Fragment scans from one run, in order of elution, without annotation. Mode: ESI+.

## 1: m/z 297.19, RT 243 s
[95.0859,102],
[189.0907,44],
[197.0956,41],
[213.0915,31],
[225.1272,86],
[226.0620,88],
[253.0492,66],
[254.0573,64],
[267.0652,34],
[282.0521,999],
[283.0555,121]

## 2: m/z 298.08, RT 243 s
[55.0549,18],
[95.0859,85],
[97.1015,30],
[109.1014,17],
[184.0885,19],
[189.0909,42],
[197.0961,30],
[210.0681,21],
[210.1040,16],
[213.0910,24],
[215.1064,25],
[225.1273,62],
[226.0620,58],
[228.1136,15],
[241.1224,16],
[253.0494,45],
[254.0565,45],
[267.0649,16],
[279.1734,15],
[282.0521,601],
[283.0555,162],
[298.0789,999]

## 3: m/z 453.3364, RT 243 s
[81.0705,655],
[93.0704,574],
[95.0860,865],
[107.0859,902],
[109.1014,806],
[119.0856,697],
[121.1014,920],
[133.1013,999],
[135.1170,609],
[137.0961,871],
[145.1012,756],
[147.1169,621],
[149.0961,719],
[149.1331,457],
[157.1013,482],
[159.1168,664],
[161.1322,570],
[171.1172,509],
[173.1325,718],
[175.1479,459],
[185.1324,661],
[187.1481,514]

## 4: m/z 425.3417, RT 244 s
[81.0704,458],
[95.0859,718],
[107.0859,638],
[109.1015,654],
[119.0857,548],
[121.1014,838],
[133.1012,692],
[135.1168,845],
[147.1169,515],
[149.1324,402],
[159.1168,428],
[161.1324,483],
[163.1478,361],
[173.1324,523],
[175.1479,365],
[187.1482,382],
[189.1637,458],
[191.1792,560],
[199.1481,346],
[201.1637,374],
[203.1795,999],
[217.1951,346]

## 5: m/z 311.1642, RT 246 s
[98.0968,279],
[171.0802,214],
[173.0959,206],
[183.0805,155],
[185.0960,578],
[197.0962,377],
[199.1120,510],
[209.0963,131],
[211.1119,134],
[213.1273,969],
[223.1117,273],
[225.1271,128],
[227.1069,382],
[239.1425,136],
[241.1225,438],
[241.1586,136],
[250.1348,252],
[251.1420,195],
[265.1588,379],
[283.1689,999],
[284.1727,141],
[311.1639,213]

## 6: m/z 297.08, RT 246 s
[95.0858,98],
[109.1015,28],
[147.0804,44],
[159.0805,27],
[173.0959,60],
[183.0803,33],
[184.0883,182],
[185.0958,81],
[197.0960,221],
[199.1116,53],
[207.1171,34],
[210.1036,124],
[211.1116,51],
[213.1271,59],
[223.1115,40],
[225.1272,574],
[226.1308,46],
[227.1423,29],
[237.1277,33],
[279.1742,48],
[282.0520,151],
[297.0756,999]

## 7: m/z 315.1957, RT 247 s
[55.0550,178],
[69.0705,154],
[83.0496,235],
[93.0704,163],
[95.0860,490],
[105.0703,153],
[107.0857,198],
[119.0859,201],
[121.1016,164],
[135.0806,338],
[147.0804,233],
[163.0754,999],
[185.0964,157],
[189.0911,462],
[190.0944,209],
[199.1122,157],
[213.0913,166],
[215.1073,153],
[225.1279,186],
[268.1777,215],
[297.1848,270],
[315.1951,197]

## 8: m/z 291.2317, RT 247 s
[55.0549,321],
[67.0549,279],
[69.0705,688],
[79.0547,288],
[81.0704,699],
[83.0860,377],
[93.0703,547],
[95.0859,999],
[105.0702,455],
[107.0858,727],
[109.1014,337],
[119.0857,981],
[121.1013,667],
[133.1012,507],
[135.1168,257],
[147.0804,440],
[147.1168,421],
[161.1325,678],
[165.0911,305],
[175.1482,455],
[189.1636,418],
[245.2262,830]

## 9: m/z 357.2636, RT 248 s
[69.0705,153],
[81.0704,343],
[93.0704,143],
[95.0860,999],
[105.0701,144],
[107.0859,332],
[109.1016,187],
[119.0859,212],
[121.1011,148],
[133.1014,186],
[145.1014,170],
[147.1174,195],
[149.1326,142],
[159.1173,150],
[161.1328,181],
[173.1326,143],
[175.1485,176],
[191.1435,155],
[201.1647,148],
[245.2269,188],
[257.2267,240],
[275.2365,206]

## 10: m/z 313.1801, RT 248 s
[95.0860,301],
[107.0860,229],
[147.0805,665],
[159.0807,156],
[161.0961,217],
[171.0806,123],
[173.0963,225],
[175.0755,150],
[187.0750,165],
[189.0911,828],
[197.0961,346],
[211.1121,208],
[213.0908,140],
[225.1269,277],
[239.1065,560],
[253.1225,134],
[262.1363,139],
[267.1390,190],
[267.1746,999],
[277.1590,201],
[295.1690,245],
[313.1806,156]

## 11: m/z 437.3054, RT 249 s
[81.0704,562],
[85.0653,599],
[95.0860,918],
[105.0703,429],
[107.0859,999],
[109.1015,686],
[119.0859,729],
[121.1014,951],
[133.1013,808],
[135.0805,866],
[135.1169,484],
[145.1012,588],
[147.1170,711],
[159.1169,845],
[161.1327,684],
[173.1324,653],
[175.1118,437],
[175.1482,641],
[185.1326,470],
[187.1480,776],
[199.1482,432],
[201.1637,914]

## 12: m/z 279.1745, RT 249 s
[149.0235,142],
[193.1016,106],
[195.1169,430],
[209.1326,100],
[211.1119,999],
[212.1154,88],
[218.1091,172],
[219.1169,277],
[220.1235,104],
[221.0969,248],
[221.1324,429],
[223.1119,876],
[231.1168,119],
[235.1124,132],
[235.1482,447],
[236.1196,185],
[237.1275,506],
[237.1634,163],
[246.1405,247],
[251.1434,130],
[261.1639,710],
[279.1744,425]

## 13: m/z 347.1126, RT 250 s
[63.9234,80],
[133.0284,75],
[137.0597,613],
[139.0753,57],
[149.0594,49],
[161.0232,66],
[165.0548,89],
[167.0705,49],
[177.0545,688],
[181.0494,904],
[182.0527,46],
[193.0493,54],
[195.0652,166],
[215.1067,104],
[223.0595,129],
[227.2199,120],
[241.0857,75],
[269.0808,94],
[273.1119,999],
[274.1153,103],
[301.1067,192],
[329.1001,72]

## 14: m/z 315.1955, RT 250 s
[60.0449,49],
[81.0703,164],
[93.0702,53],
[95.0860,238],
[107.0857,145],
[109.1013,150],
[121.1011,105],
[135.0807,108],
[159.1166,52],
[163.0753,999],
[173.0962,47],
[177.0910,56],
[189.0913,310],
[201.0919,48],
[203.1071,60],
[211.1108,51],
[213.0912,117],
[227.1064,49],
[229.1219,53],
[241.1235,46],
[297.1844,137],
[315.1982,193]

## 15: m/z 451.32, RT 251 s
[95.0861,470],
[107.0859,678],
[109.1014,481],
[119.0858,463],
[121.1014,853],
[133.1013,999],
[135.0806,428],
[135.1170,345],
[137.0961,981],
[145.1011,476],
[147.1167,544],
[149.0962,721],
[157.1016,340],
[159.1169,614],
[161.1326,520],
[163.1479,364],
[171.1169,410],
[173.1326,625],
[175.1483,319],
[185.1323,330],
[187.1483,522],
[451.3220,334]

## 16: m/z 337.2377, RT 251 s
[57.0706,973],
[63.8857,442],
[85.0653,999],
[93.0702,262],
[95.0861,278],
[107.0859,492],
[119.0857,341],
[121.1014,340],
[127.0757,303],
[145.1010,282],
[147.1168,259],
[149.1322,270],
[153.0909,701],
[159.0806,321],
[159.1168,388],
[161.0963,271],
[161.1323,271],
[181.1225,312],
[201.1275,636],
[219.1375,260],
[301.2156,260],
[319.2269,342]

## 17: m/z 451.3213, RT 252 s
[81.0704,397],
[93.0703,308],
[95.0860,556],
[107.0859,668],
[109.1015,486],
[119.0857,487],
[121.1013,819],
[133.1013,948],
[135.0807,614],
[135.1169,469],
[137.0962,999],
[145.1012,408],
[147.1169,602],
[149.0961,682],
[159.1168,630],
[161.1325,466],
[171.1169,377],
[173.1325,592],
[185.1326,346],
[187.1483,444],
[189.1275,302],
[199.1482,333]

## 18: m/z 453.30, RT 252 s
[81.0704,722],
[95.0859,849],
[105.0699,403],
[107.0858,774],
[109.1013,682],
[119.0857,518],
[121.1012,923],
[133.1012,920],
[135.0804,999],
[135.1165,483],
[137.0960,863],
[145.1012,525],
[147.1168,582],
[149.0960,699],
[157.1011,390],
[159.1168,662],
[161.1322,531],
[171.1166,451],
[173.1326,716],
[175.1481,432],
[185.1321,426],
[187.1479,490]

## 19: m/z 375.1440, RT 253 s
[137.0596,999],
[138.0630,34],
[149.0597,23],
[151.0752,153],
[164.0466,149],
[167.0700,41],
[177.0546,23],
[195.0651,856],
[196.0685,44],
[255.1013,27],
[269.0805,21],
[283.0957,36],
[284.1039,126],
[285.0762,30],
[287.1274,240],
[300.0990,140],
[310.0844,11],
[315.1223,153],
[328.0934,12],
[343.1184,56]

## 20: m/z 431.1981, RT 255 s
[95.0857,20],
[119.0605,19],
[121.1013,19],
[195.0914,107],
[220.0868,999],
[221.0903,66],
[237.1133,203],
[313.1446,490],
[314.1483,62],
[431.1977,845]

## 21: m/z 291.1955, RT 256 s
[55.0186,156],
[55.0550,196],
[57.0343,310],
[67.0548,257],
[69.0706,102],
[79.0548,248],
[81.0703,433],
[91.0546,228],
[93.0703,350],
[95.0496,234],
[95.0858,242],
[105.0702,202],
[107.0858,354],
[109.0649,489],
[117.0701,194],
[119.0856,352],
[131.0856,270],
[133.1012,220],
[135.0804,999],
[145.1011,237],
[147.0809,181],
[149.0960,192]

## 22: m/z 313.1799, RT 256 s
[95.0859,299],
[107.0858,272],
[119.0855,133],
[147.0804,631],
[161.0960,183],
[171.0800,123],
[173.0965,295],
[175.0753,152],
[185.0961,121],
[187.0749,173],
[189.0909,999],
[197.0960,345],
[211.1116,258],
[225.1271,219],
[239.1066,556],
[253.1218,163],
[262.1351,173],
[267.1384,227],
[267.1743,805],
[277.1587,232],
[295.1691,350],
[313.1791,177]

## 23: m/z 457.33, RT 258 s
[81.0702,735],
[93.0703,472],
[95.0858,999],
[105.0702,505],
[107.0859,907],
[109.1014,919],
[119.0856,843],
[121.1013,941],
[133.1013,890],
[135.1169,550],
[145.1015,559],
[147.1168,805],
[149.1325,601],
[159.1170,763],
[161.1321,620],
[173.1329,722],
[175.1478,719],
[185.1322,500],
[187.1482,522],
[189.1629,428],
[191.1431,418],
[201.1639,491]

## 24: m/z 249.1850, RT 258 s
[67.0549,394],
[69.0706,303],
[71.0861,999],
[79.0547,400],
[81.0703,604],
[91.0545,429],
[93.0703,713],
[95.0860,464],
[99.0807,707],
[105.0702,547],
[107.0858,528],
[119.0857,793],
[121.1012,466],
[133.1012,908],
[135.0805,448],
[135.1169,358],
[147.1168,538],
[157.1015,318],
[161.0957,435],
[165.1275,322],
[189.1642,515],
[249.1856,412]

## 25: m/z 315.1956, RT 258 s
[69.0705,79],
[81.0703,106],
[83.0497,151],
[95.0859,186],
[107.0859,117],
[109.1016,74],
[119.0856,124],
[121.1012,195],
[123.1168,160],
[135.0803,150],
[147.0806,115],
[161.0959,81],
[163.0753,965],
[165.1274,999],
[171.0802,80],
[177.0913,85],
[185.0960,88],
[189.0910,350],
[213.1276,80],
[229.1227,172],
[297.1843,208],
[315.1938,84]

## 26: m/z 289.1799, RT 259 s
[55.0549,64],
[57.0342,203],
[67.0549,76],
[79.0546,64],
[81.0703,78],
[93.0702,47],
[95.0859,55],
[97.1016,52],
[105.0702,61],
[107.0494,58],
[107.0858,57],
[109.1014,54],
[119.0856,115],
[121.0650,57],
[131.0853,49],
[135.0804,109],
[147.0806,76],
[159.0805,274],
[161.0956,50],
[233.1536,79],
[271.1692,160],
[289.1796,999]

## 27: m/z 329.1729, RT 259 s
[81.0707,15],
[93.0704,12],
[95.0862,46],
[105.0703,17],
[107.0861,20],
[123.0805,22],
[123.1170,13],
[133.1016,14],
[137.0595,95],
[138.0633,64],
[151.0752,162],
[152.0784,115],
[163.0756,21],
[189.0909,16],
[201.0909,14],
[203.1071,44],
[204.1101,64],
[211.1126,12],
[282.0520,17],
[297.0756,999],
[298.0791,109],
[329.1731,111]

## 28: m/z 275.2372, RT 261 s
[67.0550,88],
[69.0706,121],
[81.0705,183],
[83.0861,77],
[93.0704,144],
[95.0860,999],
[105.0703,158],
[107.0859,164],
[109.1015,116],
[119.0858,258],
[121.1014,253],
[131.0858,77],
[133.1014,148],
[135.1168,105],
[145.1012,140],
[147.1169,180],
[149.1326,68],
[159.1168,109],
[161.1326,134],
[173.1326,94],
[257.2271,76],
[275.2374,152]

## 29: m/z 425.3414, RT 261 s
[81.0704,513],
[85.0653,655],
[95.0860,999],
[107.0859,737],
[109.1015,851],
[119.0857,617],
[121.1013,933],
[123.1170,429],
[133.1013,633],
[135.1169,623],
[145.1012,609],
[147.1168,511],
[149.1326,427],
[159.1168,685],
[161.1326,626],
[173.1326,598],
[175.1482,963],
[187.1481,965],
[189.1639,479],
[201.1637,886],
[229.1950,389],
[407.3306,401]

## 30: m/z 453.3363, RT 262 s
[64.0424,437],
[81.0704,480],
[95.0859,999],
[107.0858,962],
[109.1014,842],
[119.0857,758],
[121.1012,875],
[133.1013,606],
[135.1166,537],
[137.0960,477],
[145.1012,496],
[147.1167,546],
[149.0961,385],
[157.1010,403],
[159.1167,694],
[161.1324,537],
[171.1172,465],
[173.1322,606],
[185.1325,481],
[187.1484,625],
[201.1638,552],
[215.1794,383]

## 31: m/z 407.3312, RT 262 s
[81.0704,185],
[85.0653,347],
[95.0860,409],
[107.0858,341],
[109.1014,341],
[119.0856,272],
[121.1015,319],
[133.1013,264],
[135.1169,188],
[145.1013,270],
[147.1168,191],
[159.1168,344],
[161.1325,268],
[173.1325,308],
[175.1482,352],
[185.1328,185],
[187.1481,982],
[189.1637,208],
[199.1481,195],
[201.1639,999],
[215.1796,209],
[407.3328,260]

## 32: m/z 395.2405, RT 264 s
[69.0706,22],
[81.0704,19],
[85.0653,19],
[93.0699,34],
[95.0860,22],
[98.0967,999],
[99.1000,35],
[107.0856,48],
[109.1014,42],
[119.0858,43],
[121.1010,18],
[123.1166,20],
[133.1010,20],
[159.1165,41],
[161.1326,19],
[171.1173,20],
[182.1537,175],
[235.1310,64],
[311.1170,518],
[312.1193,49],
[335.2194,94],
[395.2423,22]

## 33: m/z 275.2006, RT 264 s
[55.0550,342],
[67.0548,348],
[79.0547,301],
[81.0703,347],
[91.0545,392],
[93.0703,338],
[95.0859,547],
[105.0702,683],
[107.0495,279],
[107.0857,356],
[109.1014,302],
[119.0857,675],
[121.1014,308],
[131.0854,297],
[133.1012,676],
[145.1009,319],
[147.1168,617],
[149.0960,353],
[159.1171,338],
[161.1324,292],
[173.1327,239],
[275.2001,999]

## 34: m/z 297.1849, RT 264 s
[67.0548,220],
[69.0705,191],
[81.0703,304],
[83.0859,117],
[93.0703,181],
[95.0859,443],
[107.0857,173],
[109.1016,230],
[121.1011,167],
[133.1005,106],
[135.1166,141],
[173.0957,136],
[184.0880,277],
[185.0956,133],
[197.0959,335],
[210.1037,175],
[211.1114,166],
[223.1111,127],
[225.1272,999],
[237.1281,142],
[279.1745,218],
[297.1853,198]

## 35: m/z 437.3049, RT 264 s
[63.8859,346],
[81.0703,314],
[85.0653,527],
[95.0859,548],
[107.0858,454],
[109.1015,399],
[119.0856,370],
[121.1013,451],
[133.1012,487],
[135.0804,999],
[137.0960,531],
[145.1011,411],
[147.1167,360],
[149.0960,521],
[157.1012,320],
[159.1168,553],
[171.1166,330],
[173.1324,488],
[175.1115,345],
[185.1324,350],
[187.1479,390],
[199.1483,376]

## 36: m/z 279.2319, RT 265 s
[55.0550,121],
[67.0549,711],
[69.0705,349],
[79.0547,242],
[81.0704,999],
[83.0860,194],
[93.0703,353],
[95.0859,997],
[97.0650,129],
[97.1015,131],
[107.0858,297],
[109.1014,595],
[119.0857,157],
[121.1013,356],
[123.1171,240],
[133.1013,139],
[135.1168,322],
[145.1013,125],
[147.1169,162],
[149.0232,260],
[161.1321,119],
[261.2214,137]

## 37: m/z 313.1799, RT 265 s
[95.0858,139],
[107.0857,57],
[147.0803,102],
[173.0959,108],
[185.0960,38],
[189.0912,65],
[197.0959,149],
[199.1114,43],
[211.1115,125],
[213.0911,84],
[218.8675,53],
[225.0914,38],
[225.1266,84],
[239.1062,297],
[252.1141,68],
[253.1221,175],
[266.1294,64],
[267.1741,999],
[268.1780,118],
[277.1588,53],
[295.1688,180],
[313.1785,72]

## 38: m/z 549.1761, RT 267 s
[415.0807,102],
[427.0724,148],
[427.1256,53],
[429.0977,197],
[439.0812,68],
[441.0987,92],
[442.1019,56],
[443.0658,714],
[443.1212,211],
[444.0717,150],
[445.0895,51],
[454.1043,201],
[455.1120,76],
[457.0908,999],
[458.0955,209],
[459.1028,210],
[469.1292,61],
[472.1148,399],
[473.1212,120],
[483.1084,81],
[487.1385,579],
[488.1409,106]

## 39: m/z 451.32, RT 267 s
[81.0704,239],
[93.0703,242],
[95.0859,374],
[105.0701,236],
[107.0859,372],
[109.1014,340],
[119.0857,321],
[121.1014,346],
[131.0855,225],
[133.1011,377],
[135.0805,999],
[135.1169,225],
[137.0961,459],
[145.1012,323],
[147.1169,217],
[149.0962,364],
[157.1011,238],
[159.1167,334],
[171.1167,251],
[173.1325,269],
[185.1323,228],
[189.1274,214]

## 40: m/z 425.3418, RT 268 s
[63.9482,460],
[81.0704,410],
[85.0653,766],
[95.0859,999],
[107.0858,675],
[109.1015,988],
[119.0857,551],
[121.1014,841],
[123.1170,421],
[133.1013,729],
[135.1169,632],
[145.1012,545],
[147.1168,662],
[149.1327,439],
[159.1169,647],
[161.1324,668],
[173.1326,644],
[175.1483,554],
[187.1480,778],
[189.1636,418],
[201.1637,873],
[215.1793,596]

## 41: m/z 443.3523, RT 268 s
[81.0704,396],
[85.0653,413],
[95.0859,907],
[107.0858,605],
[109.1014,999],
[119.0857,366],
[121.1014,522],
[123.1172,302],
[133.1013,785],
[135.1168,445],
[137.1324,264],
[145.1009,324],
[147.1169,346],
[159.1167,353],
[161.1323,359],
[171.1172,230],
[173.1326,454],
[175.1485,371],
[187.1480,462],
[201.1638,538],
[215.1788,269],
[407.3319,361]

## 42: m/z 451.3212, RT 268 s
[81.0703,437],
[95.0859,495],
[105.0703,345],
[107.0859,541],
[109.1015,499],
[119.0857,525],
[121.1014,546],
[131.0855,302],
[133.1014,550],
[135.0805,999],
[135.1168,296],
[137.0961,608],
[145.1011,421],
[147.1169,355],
[149.0961,577],
[157.1013,313],
[159.1169,455],
[161.1325,299],
[173.1324,431],
[175.1119,291],
[187.1481,260],
[199.1483,298]

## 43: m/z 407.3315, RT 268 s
[81.0704,303],
[85.0654,468],
[95.0860,945],
[107.0859,624],
[109.1015,579],
[119.0857,389],
[121.1014,602],
[123.1171,289],
[133.1013,868],
[135.1169,395],
[145.1012,434],
[147.1170,501],
[159.1169,578],
[161.1326,563],
[173.1325,738],
[175.1483,388],
[187.1483,698],
[189.1636,357],
[199.1484,410],
[201.1639,999],
[215.1795,491],
[407.3313,520]

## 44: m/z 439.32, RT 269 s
[81.0704,568],
[95.0860,999],
[107.0858,903],
[109.1015,886],
[119.0857,730],
[121.1014,906],
[133.1012,819],
[135.1170,612],
[137.0962,663],
[145.1012,643],
[147.1169,676],
[149.0961,593],
[149.1325,490],
[159.1170,665],
[161.1326,758],
[173.1325,687],
[175.1482,535],
[185.1327,466],
[187.1478,531],
[189.1640,429],
[199.1482,474],
[201.1641,493]

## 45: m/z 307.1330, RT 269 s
[83.0496,136],
[111.0445,156],
[121.0650,446],
[133.0649,245],
[145.0645,192],
[146.0727,177],
[158.0726,145],
[161.0598,714],
[173.0599,280],
[199.0749,155],
[246.1038,735],
[251.1062,165],
[251.1425,235],
[261.1273,668],
[264.1142,819],
[265.1219,956],
[274.0997,193],
[279.1378,635],
[289.1223,999],
[290.1246,126],
[292.1090,229],
[307.1330,739]

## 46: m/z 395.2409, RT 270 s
[81.0705,14],
[95.0859,40],
[96.0812,16],
[98.0968,999],
[99.1001,20],
[105.0702,19],
[107.0856,35],
[109.1014,33],
[119.0857,17],
[121.1015,38],
[133.1014,46],
[135.1172,17],
[147.1171,19],
[149.1329,14],
[161.1329,19],
[173.1328,17],
[182.1541,169],
[185.1318,16],
[311.1173,540],
[312.1194,58],
[335.2179,54],
[395.2410,82]

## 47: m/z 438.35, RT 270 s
[81.0704,771],
[93.0703,442],
[95.0859,994],
[107.0859,880],
[109.1014,837],
[119.0858,605],
[121.1013,999],
[123.1169,477],
[133.1011,721],
[135.1168,574],
[137.0960,721],
[145.1011,427],
[147.1168,599],
[149.0960,547],
[149.1325,530],
[151.1117,450],
[159.1168,585],
[161.1323,641],
[163.1481,443],
[173.1323,538],
[187.1480,480],
[229.1586,469]

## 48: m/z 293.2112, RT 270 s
[55.0549,308],
[63.9221,327],
[67.0547,390],
[69.0705,291],
[71.0862,735],
[79.0547,317],
[81.0704,469],
[83.0860,357],
[91.0546,310],
[93.0702,506],
[95.0495,409],
[95.0859,470],
[99.0808,377],
[107.0494,408],
[107.0858,382],
[121.1012,250],
[131.0860,257],
[133.1011,286],
[151.1117,999],
[161.0960,272],
[163.1118,499],
[177.1270,432]

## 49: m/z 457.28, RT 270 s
[81.0703,716],
[93.0703,318],
[95.0859,904],
[107.0859,587],
[109.1014,750],
[119.0857,592],
[121.1014,824],
[123.1166,341],
[133.1013,590],
[135.1167,593],
[137.0961,477],
[145.1013,394],
[147.1169,492],
[159.1167,470],
[161.1324,492],
[163.1479,322],
[173.1327,443],
[175.1487,374],
[185.1325,316],
[187.1482,378],
[201.1631,408],
[457.2763,999]

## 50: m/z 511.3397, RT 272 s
[63.9523,33],
[63.9559,93],
[107.0860,9],
[114.0916,9],
[149.0964,14],
[251.0715,7],
[467.3491,280],
[467.4083,12],
[468.3546,58],
[511.3426,999]

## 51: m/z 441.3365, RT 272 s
[81.0704,641],
[95.0859,974],
[107.0858,794],
[109.1013,820],
[119.0856,689],
[121.1013,980],
[123.1170,433],
[133.1013,850],
[135.1167,811],
[145.1013,692],
[147.1169,798],
[149.1326,749],
[159.1167,903],
[161.1324,791],
[163.1481,456],
[173.1324,999],
[175.1482,706],
[185.1323,480],
[187.1479,655],
[189.1638,517],
[191.1436,440],
[201.1635,466]

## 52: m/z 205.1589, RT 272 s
[67.0549,124],
[69.0705,140],
[81.0704,635],
[83.0497,372],
[93.0703,196],
[95.0859,455],
[105.0702,550],
[107.0859,248],
[113.9639,221],
[119.0857,403],
[121.1015,340],
[123.1170,975],
[131.0856,410],
[133.1015,294],
[145.1012,999],
[147.1169,234],
[159.1168,185],
[173.1325,417],
[175.1482,997],
[177.1635,178],
[187.1482,641],
[205.1587,824]

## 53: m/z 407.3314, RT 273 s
[81.0704,283],
[95.0859,518],
[105.0702,266],
[107.0858,449],
[109.1015,368],
[119.0857,408],
[121.1014,410],
[123.1170,234],
[133.1012,337],
[135.1169,233],
[145.1012,330],
[147.1169,212],
[149.1326,199],
[159.1168,273],
[173.1325,388],
[175.1480,213],
[187.1481,999],
[189.1638,216],
[201.1637,316],
[213.1639,388],
[215.1792,281],
[407.3311,221]

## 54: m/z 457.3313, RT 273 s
[63.8867,292],
[81.0704,766],
[95.0859,999],
[107.0859,227],
[109.1014,597],
[119.0859,219],
[121.1013,286],
[123.1169,487],
[133.1014,243],
[135.1170,238],
[137.1325,870],
[145.1010,179],
[147.1167,212],
[149.1325,168],
[159.1165,289],
[161.1328,197],
[171.1167,190],
[173.1321,206],
[175.1482,155],
[185.1320,153],
[187.1477,167],
[199.1484,176]

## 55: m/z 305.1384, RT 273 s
[56.9653,33],
[69.0703,33],
[95.0859,70],
[107.0855,37],
[119.0855,40],
[133.1012,37],
[147.1164,35],
[173.0961,162],
[189.0913,77],
[201.0907,97],
[215.0689,47],
[215.1433,57],
[217.0861,85],
[218.0571,32],
[233.0807,751],
[234.0848,51],
[243.1380,45],
[245.0807,768],
[246.0845,51],
[259.1321,78],
[287.1274,218],
[305.1376,999]

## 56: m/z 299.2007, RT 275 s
[55.0549,71],
[67.0548,72],
[81.0704,71],
[95.0859,466],
[109.1014,164],
[121.1014,78],
[133.1013,70],
[147.0804,999],
[159.0803,130],
[161.0961,119],
[171.0804,66],
[173.0961,654],
[185.0960,214],
[187.1115,155],
[197.0961,568],
[199.1117,429],
[211.1117,290],
[213.1271,67],
[225.1273,177],
[239.1428,83],
[253.1586,240],
[281.1900,171]

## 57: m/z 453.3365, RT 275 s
[63.9292,690],
[81.0704,452],
[93.0703,341],
[95.0858,789],
[105.0702,408],
[107.0858,731],
[109.1013,470],
[119.0857,999],
[121.1013,803],
[133.1011,611],
[135.1168,508],
[145.1011,683],
[147.1167,360],
[159.1166,512],
[161.1323,380],
[173.1323,405],
[175.1482,513],
[187.1481,641],
[189.1637,871],
[201.1637,973],
[213.1641,520],
[215.1783,429]

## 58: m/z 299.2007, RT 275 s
[95.0859,476],
[109.1014,176],
[121.1014,89],
[147.0804,999],
[148.0837,193],
[159.0805,136],
[161.0961,115],
[173.0961,614],
[174.0995,147],
[185.0961,227],
[187.1118,160],
[197.0961,544],
[198.0996,184],
[199.1118,369],
[200.1152,112],
[211.1117,285],
[212.1161,102],
[225.1273,171],
[239.1423,82],
[253.1584,231],
[254.1619,80],
[281.1899,119]

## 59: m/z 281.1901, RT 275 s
[55.0550,116],
[67.0548,100],
[81.0704,101],
[95.0859,657],
[97.1015,104],
[109.1015,319],
[147.0804,241],
[159.0804,119],
[161.0962,132],
[171.0805,104],
[173.0961,587],
[185.0961,358],
[187.1118,162],
[197.0961,976],
[199.1117,369],
[211.1117,667],
[212.1183,123],
[225.1273,401],
[238.1349,98],
[239.1429,190],
[253.1582,133],
[281.1899,999]

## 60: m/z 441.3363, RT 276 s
[81.0703,470],
[93.0703,420],
[95.0859,999],
[107.0858,957],
[109.1015,787],
[119.0858,460],
[121.1013,833],
[123.1171,470],
[133.1013,581],
[135.1169,737],
[145.1011,459],
[147.1170,474],
[149.1324,517],
[159.1168,431],
[161.1325,436],
[171.1164,268],
[173.1326,565],
[175.1480,338],
[185.1329,274],
[187.1481,495],
[189.1640,393],
[201.1642,333]

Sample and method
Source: Euphorbiaceae
Acquired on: Q-Exactive Plus
Preparation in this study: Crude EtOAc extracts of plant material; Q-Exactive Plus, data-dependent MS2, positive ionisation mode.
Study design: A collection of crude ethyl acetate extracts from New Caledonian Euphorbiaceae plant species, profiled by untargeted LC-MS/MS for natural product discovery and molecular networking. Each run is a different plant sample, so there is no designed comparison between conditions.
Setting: New Caledonia
Method: Q-Exactive Plus, ddMS2, positive mode
Extract: ethyl acetate
Material: plant crude extract
Study: New Caledonian Euphorbiaceae part1
